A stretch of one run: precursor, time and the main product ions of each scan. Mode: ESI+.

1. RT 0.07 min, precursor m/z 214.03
197.89	5
196.90	100
195.81	64
194.87	29
186.78	7
184.87	6
171.93	8
170.85	8
168.93	6
159.89	4
154.85	32
153.84	18
152.80	5
98.61	5
96.61	33
82.75	5
80.64	6

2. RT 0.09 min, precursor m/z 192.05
174.78	21
173.85	100
172.86	71

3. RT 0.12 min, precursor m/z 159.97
145.93	7
144.85	37
143.94	9
142.82	12
141.77	26
140.72	19
132.84	98
131.83	20
130.82	88
118.88	13
116.87	33
114.81	12
113.83	5
112.87	7
104.96	10
102.93	8
90.66	100
73.85	7
56.78	8

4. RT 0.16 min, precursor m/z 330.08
312.96	23
311.99	45
310.95	34
303.70	10
300.99	5
293.01	5
287.04	10
286.03	41
285.01	5
283.98	18
272.90	25
271.86	100
270.78	30
269.86	8
268.86	8
260.86	5
257.95	6
231.88	5
213.87	18
200.86	21
198.92	30
175.84	14

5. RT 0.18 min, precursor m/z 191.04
174.82	20
173.82	100
172.85	95

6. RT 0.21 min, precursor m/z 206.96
192.79	7
191.83	6
190.83	17
189.81	20
188.84	66
187.82	60
186.83	5
181.92	8
177.87	5
176.83	80
174.73	7
169.83	11
90.78	4
80.61	100

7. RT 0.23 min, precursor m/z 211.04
194.99	4
193.89	100
192.83	27
191.85	8
182.92	5
167.89	44
150.85	43
149.85	9
145.83	4
80.60	5

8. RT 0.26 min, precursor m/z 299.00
298.80	8
282.88	34
282.00	11
280.94	100
279.97	8

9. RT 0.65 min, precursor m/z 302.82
285.93	11
284.83	100
283.92	32
266.91	6
265.87	18
244.83	12
243.91	9
242.87	6
231.93	5
175.84	14
164.85	9

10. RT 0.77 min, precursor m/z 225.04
212.82	7
210.84	85
209.89	11
208.85	100
207.89	8
206.91	11

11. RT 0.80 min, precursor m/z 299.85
283.85	6
282.87	33
281.98	16
280.92	100
242.96	4
212.87	5

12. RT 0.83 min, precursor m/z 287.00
270.83	37
269.82	49
268.83	100

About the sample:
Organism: Pseudoalteromonas ruthenica
Acquired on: LTQ FT
Preparation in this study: Microbial colonies sampled directly with a Prosolia flow-probe liquid microjunction surface sampling; MS1 acquisition on LTQ FT.
Material: microbial culture
Method: flow-probe liquid microjunction sampling, LTQ FT, MS1
Project: 40 Microbial Strains Worldwide Real-Time Metabolomics Using Flow-Probe Raw Thermo Files
